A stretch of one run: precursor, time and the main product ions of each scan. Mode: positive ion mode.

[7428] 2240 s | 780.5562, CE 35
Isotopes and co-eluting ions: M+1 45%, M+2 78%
308.723	1187
422.415	909
465.530	767
487.559	1471
500.410	10000
502.430	3550
520.037	2495
618.632	2271
644.268	1853
650.260	779
680.364	2969
681.493	654
697.249	5703
697.869	2479
710.000	1461
720.820	755
729.225	822
730.382	2391
736.611	708
737.332	744
748.027	2021
762.396	2388

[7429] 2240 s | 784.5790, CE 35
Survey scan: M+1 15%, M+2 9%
502.290	6602
503.401	2454
504.381	7529
505.365	3877
520.772	2092
521.634	5537
528.302	2053
553.463	2551
557.652	7031
599.481	6855
600.637	1322
643.314	10000
644.056	1221
645.862	2473
705.303	1779
708.927	2942
725.640	1763
728.781	3804
740.230	1697
766.202	1371
767.325	1428
775.233	2771

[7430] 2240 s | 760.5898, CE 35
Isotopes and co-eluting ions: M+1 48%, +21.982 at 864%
417.137	735
419.084	638
436.097	488
441.280	622
449.127	1729
469.242	363
478.459	2463
496.389	1718
504.377	8003
522.197	385
546.994	1196
548.747	1848
575.531	10000
577.908	773
619.316	4109
639.547	484
656.391	338
686.022	320
726.460	1281
728.435	2440
742.129	2189
745.217	505

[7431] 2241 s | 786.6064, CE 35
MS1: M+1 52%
265.245	4299
319.214	1589
353.189	1373
425.325	1765
478.317	1566
502.470	4512
504.481	4375
506.433	2339
522.152	10000
554.568	1959
562.061	4644
601.409	1559
603.591	2751
624.081	4031
644.263	1142
645.068	5005
687.940	1425
704.372	2173
728.456	5142
753.554	1190
768.382	7798
769.216	2490

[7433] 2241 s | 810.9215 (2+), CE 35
308.289	298
665.738	532
666.357	611
680.009	5151
681.067	410
722.424	738
723.147	349
727.651	389
736.561	10000
737.459	786
787.759	861
788.591	1324
793.086	608
793.861	402
801.651	258
994.419	394
1065.334	733
1066.395	323
1164.465	1583
1165.498	834
1221.468	689
1222.548	480

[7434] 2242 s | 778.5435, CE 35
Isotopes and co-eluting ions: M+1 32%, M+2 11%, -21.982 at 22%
416.281	827
444.726	900
469.347	3682
485.443	1132
500.544	3149
518.390	10000
541.532	501
559.557	1993
595.840	839
616.047	1013
617.272	1301
678.326	2820
680.207	906
703.187	658
711.414	1907
720.472	2634
727.248	3765
732.141	630
741.536	590
742.642	1570
746.113	354
760.286	6528

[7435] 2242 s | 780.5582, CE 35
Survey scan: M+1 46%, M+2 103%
409.798	2119
434.277	1250
489.386	800
500.502	10000
502.421	8247
518.255	3496
520.507	1897
528.479	853
538.448	3940
554.582	740
569.218	973
597.093	4287
606.589	1895
618.119	2183
626.697	2744
629.345	3953
639.561	2856
652.000	1558
697.377	2725
748.436	4050
753.167	1174
763.225	1112

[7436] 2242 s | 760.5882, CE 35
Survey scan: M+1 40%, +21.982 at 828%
437.282	739
478.494	3008
496.257	3586
499.387	1052
502.287	544
504.471	1422
524.173	599
547.372	1068
575.589	10000
577.401	734
597.475	756
598.637	933
619.567	836
660.482	602
676.507	540
697.231	1349
699.749	1322
701.689	769
714.627	574
728.146	1522
741.438	947
742.285	1092

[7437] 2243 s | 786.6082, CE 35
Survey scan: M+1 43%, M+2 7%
380.240	1598
439.347	2734
504.498	10000
522.553	4705
524.320	5713
546.724	2051
548.156	2288
549.654	2715
553.704	6470
583.970	1666
589.139	1345
601.453	3752
667.219	2424
704.909	2198
727.502	3335
739.493	2822
753.975	3860
758.474	2844
762.878	4749
768.022	9414
768.624	1593
775.365	1846

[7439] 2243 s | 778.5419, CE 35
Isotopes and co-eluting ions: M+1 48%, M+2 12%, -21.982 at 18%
264.286	2876
444.262	4958
478.314	7598
500.382	10000
502.354	1899
516.314	2179
518.175	1530
595.427	2776
630.417	5098
634.724	2297
638.396	2341
662.472	767
697.500	2479
719.596	998
721.424	1357
728.406	1770
742.305	826
744.090	3115
746.623	2842
757.503	1664
760.497	7803
765.967	946

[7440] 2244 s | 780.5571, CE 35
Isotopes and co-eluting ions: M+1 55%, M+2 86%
396.114	648
405.213	1163
422.734	853
453.419	1326
485.453	978
500.395	10000
501.162	1124
502.592	2357
516.164	1011
518.264	2266
520.289	8696
552.696	1113
568.414	891
597.460	4163
617.560	703
667.164	1973
679.370	638
681.561	1469
697.449	2600
748.556	574
762.588	4917
763.427	797

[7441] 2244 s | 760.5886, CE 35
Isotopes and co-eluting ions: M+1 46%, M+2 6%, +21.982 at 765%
221.216	706
295.234	944
378.142	419
400.454	249
460.879	685
476.334	250
478.982	672
485.092	1057
496.490	1267
504.356	4932
573.482	524
574.926	1069
575.527	10000
577.439	1089
609.446	853
619.621	264
662.417	646
710.397	461
713.473	292
727.812	419
742.299	3342
743.529	1102

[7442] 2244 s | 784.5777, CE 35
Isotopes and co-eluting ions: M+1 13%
309.349	1032
377.973	598
499.457	734
502.590	2136
503.377	2223
504.475	1727
520.383	1148
521.438	1725
522.317	3154
599.437	968
601.240	2487
643.413	10000
647.327	995
684.354	566
686.663	1630
694.482	2231
727.456	2578
728.583	956
738.412	924
739.600	1576
766.505	4365
767.281	878

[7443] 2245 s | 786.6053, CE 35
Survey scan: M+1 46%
410.054	680
476.408	521
490.205	663
502.289	1235
504.374	1677
522.248	3167
524.150	818
528.328	1049
551.341	718
553.523	10000
597.235	1671
601.539	1164
610.380	909
615.280	570
624.996	953
645.622	667
668.983	669
688.465	563
700.538	760
724.570	1411
754.287	1005
768.340	1267

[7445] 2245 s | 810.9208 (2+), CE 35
456.254	204
666.138	1230
680.006	4111
680.899	357
722.640	1224
727.716	238
728.366	256
736.655	10000
787.768	825
788.465	944
793.130	639
793.780	332
794.405	184
801.570	362
994.586	451
1065.409	699
1066.460	240
1164.467	1591
1165.542	939
1166.637	246
1221.416	745
1222.563	403

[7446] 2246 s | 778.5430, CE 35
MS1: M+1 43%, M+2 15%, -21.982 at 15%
297.156	1181
307.044	667
439.308	1102
453.301	593
487.490	618
488.427	327
500.380	10000
517.715	1106
518.331	7681
551.429	561
569.177	455
583.506	378
595.448	629
596.554	491
662.140	418
680.381	381
680.998	417
704.246	937
719.408	2493
742.285	1727
751.609	852
760.444	3638

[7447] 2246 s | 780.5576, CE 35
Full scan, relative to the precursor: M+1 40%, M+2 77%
313.677	1115
373.377	1100
441.318	1294
455.327	3428
490.995	2103
500.244	9873
501.427	4934
502.449	9663
518.448	6372
520.107	9390
535.383	3442
543.764	2465
551.940	1294
618.172	6836
691.930	1162
697.454	10000
720.391	1108
734.550	2915
748.078	7954
762.531	6011
763.399	1337
766.350	1340

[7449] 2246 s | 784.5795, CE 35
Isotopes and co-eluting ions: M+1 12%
345.747	1860
490.159	3083
502.363	5474
503.365	5762
504.483	10000
521.559	4680
522.465	1715
524.539	1656
553.825	2524
554.983	2415
566.397	1682
599.472	5684
601.463	2751
643.532	5977
651.230	1639
672.406	2629
694.286	3428
723.332	3557
725.159	2505
742.359	1617
766.546	2009
767.375	2778

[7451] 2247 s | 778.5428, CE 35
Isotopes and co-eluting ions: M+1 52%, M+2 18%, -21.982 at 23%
385.965	1749
469.227	1281
471.274	1192
478.586	1464
500.369	10000
518.278	5195
563.180	747
580.039	1665
595.507	5381
616.518	3000
666.189	435
687.879	1215
718.833	792
742.107	747
744.596	480
760.115	2111
761.684	2328

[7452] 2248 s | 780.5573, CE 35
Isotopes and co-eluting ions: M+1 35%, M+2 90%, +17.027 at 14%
350.061	1241
364.296	2029
500.368	4922
502.428	10000
518.236	6035
519.368	717
520.401	6548
549.959	2424
553.420	2656
567.229	677
597.655	826
618.168	1332
634.192	1792
661.950	1143
680.231	4141
682.568	2842
697.489	7612
713.501	1703
747.842	1794
748.567	916
762.400	7417
763.658	875

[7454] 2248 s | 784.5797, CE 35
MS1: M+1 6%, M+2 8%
448.291	1399
468.819	900
502.306	5449
503.449	7334
504.359	5464
520.382	1584
522.259	9512
536.563	940
554.116	5962
559.387	1658
583.373	939
599.491	4568
604.322	1066
610.357	1243
631.593	980
643.362	10000
645.456	1836
723.023	1124
749.300	780
752.460	3984
768.433	5332
775.396	5894

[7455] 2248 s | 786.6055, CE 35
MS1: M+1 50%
424.098	4199
479.437	4106
502.717	1896
504.518	8687
506.395	3274
518.201	4536
522.484	3298
524.199	1587
553.299	4961
553.989	10000
570.600	1697
594.266	2245
601.459	6455
631.144	1968
645.243	4082
645.916	3831
659.163	3242
700.569	1454
723.401	1462
741.989	4890
750.555	3059
768.253	3218

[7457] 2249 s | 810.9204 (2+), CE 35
308.257	692
666.076	2563
666.990	497
679.782	4841
680.472	5947
722.335	891
723.071	1206
727.722	1154
736.297	9873
736.996	10000
787.928	2189
788.622	2145
793.165	1685
794.017	783
801.567	623
994.450	791
1065.355	1218
1066.503	813
1164.493	2996
1165.529	1924
1221.539	1564
1222.589	1177

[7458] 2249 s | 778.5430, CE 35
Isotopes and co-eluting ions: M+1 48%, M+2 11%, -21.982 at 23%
463.315	1332
468.505	717
479.499	1425
500.433	10000
502.445	1222
518.260	6245
552.410	1968
553.422	2542
563.587	778
595.621	1019
616.412	2502
649.915	947
660.091	1103
677.274	1328
679.229	699
681.847	823
715.804	1355
718.945	726
728.468	914
759.480	2139
760.515	2083
761.547	1471

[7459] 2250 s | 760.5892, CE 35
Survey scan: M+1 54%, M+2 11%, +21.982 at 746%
293.282	756
397.318	1043
422.329	1187
434.927	660
457.273	812
478.328	2177
485.425	947
496.327	2822
504.277	3821
547.326	1111
557.794	731
575.359	10000
598.264	1157
662.463	957
677.417	754
683.379	710
700.464	1198
701.375	693
735.581	978
737.396	1122
741.879	2119
742.549	898

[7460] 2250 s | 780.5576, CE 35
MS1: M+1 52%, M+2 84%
339.104	2800
424.325	964
443.288	1027
455.298	1068
485.297	944
500.262	10000
502.246	4553
518.631	1066
520.346	8257
597.456	3486
617.111	1674
639.394	1393
649.213	864
663.553	1190
666.025	1148
681.975	1812
682.736	2224
697.510	1995
710.473	1002
736.387	2644
752.312	3318
762.110	3577

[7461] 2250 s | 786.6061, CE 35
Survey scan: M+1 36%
502.481	1116
504.430	2411
514.338	524
523.367	622
524.347	1360
553.568	10000
554.365	442
560.806	1115
574.935	1486
585.223	592
601.484	883
617.858	548
624.304	670
645.293	1656
669.154	535
690.466	638
702.498	392
723.558	499
736.328	969
751.455	548
768.251	1698
769.680	450

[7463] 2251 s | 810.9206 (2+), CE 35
308.269	443
456.214	381
666.125	1946
680.062	7881
680.951	922
722.333	1530
722.972	1285
727.588	480
736.269	10000
736.904	7075
737.527	1543
788.118	3459
793.246	1373
794.079	614
801.682	607
994.358	445
1065.445	1372
1066.488	826
1164.471	2544
1165.542	1648
1221.511	926
1222.488	583

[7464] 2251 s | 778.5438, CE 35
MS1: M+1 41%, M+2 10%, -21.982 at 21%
441.532	1102
466.523	1670
484.279	1528
500.359	8906
518.379	10000
547.591	2600
550.055	731
567.200	753
574.630	1159
594.059	760
595.625	3469
622.573	1307
637.710	1615
682.505	697
687.836	2283
701.031	4148
719.641	1455
742.433	825
748.904	1456
759.463	3477
760.516	1920
762.760	1669

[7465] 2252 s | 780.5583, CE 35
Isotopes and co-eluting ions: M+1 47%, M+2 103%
433.019	1562
469.114	1605
500.358	6167
501.235	1803
502.318	8501
503.420	1971
520.409	10000
547.929	2196
561.226	3101
588.825	1570
597.684	2883
599.668	1636
618.825	4719
646.297	1838
663.333	1511
668.657	4963
682.681	2837
697.392	4585
702.695	3193
748.421	5791
762.277	3467
763.472	2139

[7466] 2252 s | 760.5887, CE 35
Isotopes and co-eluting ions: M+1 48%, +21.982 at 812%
268.998	164
456.335	379
478.076	836
496.354	1897
503.581	831
504.313	2625
534.201	404
547.306	1045
574.151	1423
575.447	10000
577.304	256
580.318	590
604.361	1744
619.351	825
656.256	494
662.367	1700
704.295	1136
707.859	1005
714.444	1464
728.853	587
737.308	367
742.293	2478

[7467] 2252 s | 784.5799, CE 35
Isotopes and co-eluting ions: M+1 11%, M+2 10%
499.611	793
500.418	1244
502.289	4568
503.321	2505
504.374	3687
505.472	1026
521.289	4114
522.371	2688
528.206	990
548.474	1603
587.495	693
591.044	653
599.344	5767
601.572	726
618.728	1071
643.491	10000
686.274	1855
708.389	1555
725.566	1328
731.156	1516
754.158	1033
766.367	2705

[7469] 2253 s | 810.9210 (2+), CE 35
308.298	415
666.052	2590
666.825	414
679.812	5747
680.457	4697
722.342	1109
723.066	1310
727.815	833
736.311	10000
736.967	8535
787.881	1761
788.612	1781
793.109	1152
793.935	428
994.469	864
1065.436	1349
1066.546	803
1164.448	2869
1165.471	1294
1166.621	443
1221.572	985
1222.552	819

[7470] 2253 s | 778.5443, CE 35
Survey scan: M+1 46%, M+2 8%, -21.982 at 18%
227.990	1298
347.289	753
468.082	575
500.446	10000
504.813	3167
513.168	1835
518.274	3623
554.210	5146
573.505	1250
593.025	395
595.103	845
622.374	574
646.071	1904
651.023	5190
671.201	754
680.522	1414
709.478	684
755.705	650
760.270	7739

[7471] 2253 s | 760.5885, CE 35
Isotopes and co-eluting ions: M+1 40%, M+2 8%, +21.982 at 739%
459.348	776
467.170	701
468.471	1383
471.958	1638
478.336	1565
496.353	1309
503.568	1202
504.421	1848
534.404	898
545.377	775
573.430	828
575.218	10000
575.892	1235
608.401	1888
619.353	1288
620.564	690
655.376	930
660.228	692
662.433	4131
738.985	1071
742.429	1476
743.411	725

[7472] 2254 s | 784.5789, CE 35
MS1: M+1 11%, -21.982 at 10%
272.955	1577
474.092	1881
503.281	3923
504.401	3188
505.551	2430
521.498	1394
522.676	3950
575.592	2166
587.575	2087
599.352	1060
601.359	965
621.018	1769
643.564	10000
647.016	2524
654.121	1720
664.411	1117
693.948	3184
695.167	5884
731.562	1719
734.308	1825
741.342	3916
766.806	3396

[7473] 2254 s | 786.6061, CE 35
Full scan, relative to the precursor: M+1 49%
389.348	1131
486.347	1256
488.397	1384
499.183	1495
500.503	1337
502.420	10000
504.459	5522
506.606	2249
522.107	9473
524.584	3242
553.204	7246
553.825	4468
601.544	4326
602.438	1750
645.393	1980
680.575	4246
681.235	1283
692.438	1519
695.392	1617
709.464	1248
768.314	2883
770.785	1687

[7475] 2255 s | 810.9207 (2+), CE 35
308.222	408
666.029	984
680.085	5210
680.893	622
722.633	1188
727.781	503
728.684	216
736.563	10000
737.454	1127
788.118	2490
788.960	337
793.540	972
801.627	299
994.478	385
995.596	235
1065.485	557
1066.470	471
1164.545	1736
1165.533	887
1166.523	202
1221.493	724
1222.596	460

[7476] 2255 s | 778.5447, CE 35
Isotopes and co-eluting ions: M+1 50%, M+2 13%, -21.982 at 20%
267.058	758
287.152	720
441.488	1202
453.276	1327
467.148	679
469.446	430
485.245	2043
500.563	6035
502.324	1655
518.262	10000
533.772	1035
543.636	3977
595.507	2634
619.204	2695
623.947	2783
626.678	869
636.571	912
659.185	745
686.519	1353
718.163	1096
742.411	936
760.344	6392

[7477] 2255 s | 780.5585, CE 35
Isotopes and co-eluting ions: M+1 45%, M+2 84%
326.945	1407
338.066	2615
500.324	10000
501.346	1986
502.357	3677
518.038	2659
518.674	2075
520.498	6504
548.139	7744
561.559	1938
569.088	2151
570.669	1096
597.812	2585
618.564	2413
642.273	1506
697.670	5269
721.350	1442
737.381	4551
747.636	1469
748.253	1344
762.670	1492
764.440	3030

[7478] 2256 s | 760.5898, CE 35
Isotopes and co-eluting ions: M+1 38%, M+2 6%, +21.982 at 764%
460.371	1121
478.396	3818
496.397	2206
501.551	512
504.397	5312
545.297	1055
547.651	1578
550.545	921
574.962	1331
575.611	10000
576.790	1102
598.369	1094
601.290	725
606.322	538
637.075	365
644.206	438
660.377	1104
662.693	2705
686.332	1125
725.161	712
737.428	439
742.428	5044

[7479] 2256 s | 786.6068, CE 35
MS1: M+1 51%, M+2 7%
352.291	305
500.705	305
502.423	2517
504.382	5322
509.869	295
521.320	554
522.474	1208
524.330	1190
530.261	529
553.544	10000
601.524	2139
624.117	1287
627.243	815
630.812	798
645.605	922
667.357	1166
695.824	366
731.051	986
739.875	817
766.123	671
768.158	1086
768.848	277

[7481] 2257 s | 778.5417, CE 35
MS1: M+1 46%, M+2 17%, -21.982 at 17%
299.064	618
321.130	1705
467.393	1021
469.317	3472
481.364	480
500.397	10000
517.261	1725
518.290	3113
540.483	318
553.680	1331
554.405	3015
620.220	1219
621.986	1874
635.350	514
662.437	2983
677.906	506
719.308	936
732.576	1923
742.470	1155
760.328	4290
776.697	2294

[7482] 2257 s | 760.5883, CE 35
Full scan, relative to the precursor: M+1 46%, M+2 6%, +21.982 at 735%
337.344	668
353.978	690
447.354	582
455.165	542
478.402	3057
479.194	844
496.207	1788
496.968	658
501.464	488
504.305	4028
522.322	1346
575.309	10000
577.361	1332
580.498	543
591.286	589
619.706	3296
644.237	1470
660.373	1276
662.394	872
710.396	623
742.457	2510
743.321	717

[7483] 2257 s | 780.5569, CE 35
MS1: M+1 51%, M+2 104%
308.382	839
311.274	1233
362.013	1698
436.139	668
499.312	629
500.322	3440
501.911	659
502.568	10000
504.467	1138
518.223	1802
520.482	1956
534.023	866
550.264	792
552.566	1721
597.519	977
611.292	693
663.443	744
666.408	817
675.351	1257
697.407	1786
721.402	748
762.235	4128

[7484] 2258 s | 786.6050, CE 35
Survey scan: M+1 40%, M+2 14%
312.349	1663
502.072	5640
504.337	7642
505.117	2649
506.362	1715
515.968	1285
520.145	911
522.500	3057
554.044	10000
573.219	1373
585.426	1066
601.495	8599
606.084	1500
622.217	967
645.766	1774
670.660	1095
687.158	1288
690.278	2002
704.409	1215
750.559	1814
756.598	2549
777.485	3501

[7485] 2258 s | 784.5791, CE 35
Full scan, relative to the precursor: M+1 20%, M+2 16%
352.808	2360
390.197	1096
415.748	1924
456.687	858
502.360	1627
503.418	7246
504.313	7886
520.157	815
522.530	8989
535.276	2681
553.802	10000
599.527	7314
601.567	3125
605.594	1726
622.460	3157
643.550	8276
651.253	1334
653.851	2793
672.244	1098
695.125	1422
731.649	1592
748.555	966

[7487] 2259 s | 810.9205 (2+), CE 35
308.317	437
456.235	363
665.821	1553
666.495	1455
680.021	9185
680.882	917
722.571	2001
727.666	775
736.289	10000
736.969	9351
788.082	2815
788.976	376
793.350	875
793.987	756
994.495	707
1065.381	1290
1066.589	759
1164.490	2878
1165.502	2059
1166.549	414
1221.510	1261
1222.490	608

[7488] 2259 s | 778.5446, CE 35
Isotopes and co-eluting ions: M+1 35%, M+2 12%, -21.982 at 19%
442.130	1384
477.180	1171
500.195	5732
506.320	714
518.140	4021
553.595	10000
566.080	1938
580.194	2231
616.198	634
617.016	254
621.545	351
622.587	1538
627.142	1830
680.398	1458
694.539	1416
703.222	1752
719.747	1786
739.422	2727
742.362	928
755.138	4348
760.183	5029

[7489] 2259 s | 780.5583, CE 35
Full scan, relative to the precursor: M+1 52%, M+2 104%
291.308	1140
324.094	1472
441.272	2612
485.361	1880
496.159	1396
500.402	2534
501.828	2556
502.455	9111
518.515	3713
520.312	10000
553.734	1724
567.359	1175
626.480	1688
639.442	1443
641.355	2260
664.386	1245
677.486	2092
697.499	4905
730.064	2590
748.421	3740
749.667	1235
766.363	1353

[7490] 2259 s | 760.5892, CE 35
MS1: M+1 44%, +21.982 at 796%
350.262	615
426.369	1124
466.452	627
478.357	3704
496.410	2468
498.553	1364
502.072	618
504.290	7173
510.048	1163
522.183	1528
547.045	844
548.246	663
575.520	10000
577.337	2510
583.061	1556
598.319	1185
630.150	1339
716.265	1372
726.416	1630
728.988	1065
738.907	1193
742.387	905

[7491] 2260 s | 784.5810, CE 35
319.356	3240
387.368	3535
437.967	1445
457.379	2070
490.509	2637
501.441	1862
503.796	4902
504.408	3137
506.887	1760
520.688	1421
521.500	4365
522.554	1713
574.427	1708
599.358	8076
600.528	1827
601.537	2363
618.384	1499
643.591	5562
703.215	4165
725.481	5259
738.851	2144
766.353	10000

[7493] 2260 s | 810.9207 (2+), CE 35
665.990	2009
667.006	326
680.014	7388
680.956	634
722.586	1295
727.685	485
736.381	10000
737.007	5542
780.218	297
788.158	2668
788.910	580
793.057	953
793.912	416
801.760	499
994.352	466
1065.438	906
1066.494	710
1164.523	2267
1165.444	1241
1166.538	359
1221.529	935
1222.486	456

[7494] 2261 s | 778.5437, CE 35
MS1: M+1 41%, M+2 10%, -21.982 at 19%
298.245	428
347.130	504
441.313	1133
453.168	509
485.038	591
500.397	9512
514.408	405
518.404	10000
554.223	556
559.676	547
592.139	477
595.513	757
599.398	739
617.573	995
636.371	443
641.605	919
649.979	2311
680.737	766
719.517	471
746.168	443
757.207	883
760.495	4470

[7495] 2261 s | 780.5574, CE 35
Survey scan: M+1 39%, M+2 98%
257.889	704
400.392	773
470.399	1464
500.311	10000
502.198	3906
518.521	3083
520.419	2323
597.441	570
605.299	607
648.009	597
650.580	577
651.878	1076
680.101	422
682.488	571
690.791	569
694.361	801
697.652	3872
698.507	1493
721.525	1281
750.632	937
762.512	1343
763.201	3013

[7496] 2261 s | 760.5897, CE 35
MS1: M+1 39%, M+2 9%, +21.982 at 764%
282.921	401
351.155	660
355.076	635
360.230	270
403.054	385
478.397	995
496.171	703
499.160	1459
502.919	1409
504.436	2271
522.077	422
533.302	1418
563.225	239
575.511	10000
606.188	924
629.791	399
640.539	1003
644.264	675
662.512	3394
686.694	772
724.287	315
742.409	751

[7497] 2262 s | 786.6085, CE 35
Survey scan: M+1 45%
364.144	2844
365.322	1367
476.355	1572
502.299	6064
504.373	10000
522.223	5479
524.241	1175
527.470	1426
538.383	1449
551.385	1570
553.823	6021
576.356	2166
597.776	1770
601.472	3596
632.252	2223
645.596	2312
671.532	1312
688.433	2096
696.402	2969
739.162	2991
740.373	1547
768.327	4229

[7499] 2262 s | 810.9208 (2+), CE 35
308.229	385
538.229	185
665.965	1326
679.985	4333
680.891	419
722.365	693
722.974	543
727.542	560
736.554	10000
737.398	1586
787.923	1381
788.640	928
793.234	657
794.005	255
994.465	253
1065.407	575
1066.439	249
1164.476	1868
1165.555	775
1166.447	236
1221.436	899
1222.532	514

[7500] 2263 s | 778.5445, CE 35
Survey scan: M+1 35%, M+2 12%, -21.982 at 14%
298.818	632
434.468	1687
499.783	568
500.383	10000
502.435	1831
517.815	2369
518.657	2251
554.380	917
563.971	3506
588.336	1497
637.526	3181
644.426	727
647.916	1626
655.699	1833
657.363	861
660.383	814
676.430	1565
680.577	521
707.829	1703
719.416	4954
760.410	2717
761.579	1185

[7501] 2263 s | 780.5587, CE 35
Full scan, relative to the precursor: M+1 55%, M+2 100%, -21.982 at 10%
430.894	2861
446.305	1852
449.481	4922
500.502	10000
501.448	1877
502.461	8408
518.346	6533
520.293	4285
544.162	1973
549.154	5532
597.345	1653
638.677	2744
647.207	3242
650.498	2583
652.015	6284
653.555	2156
682.534	4500
693.156	2134
697.557	4387
761.409	6562
762.497	4871
771.565	2120

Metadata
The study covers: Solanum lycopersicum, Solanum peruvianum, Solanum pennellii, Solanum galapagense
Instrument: LTQ-FT (Thermo Fisher Scientific)
Run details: organism: Solanum lycopersicum; cultivar: Micro-Tom; tissue: fruit
Dataset: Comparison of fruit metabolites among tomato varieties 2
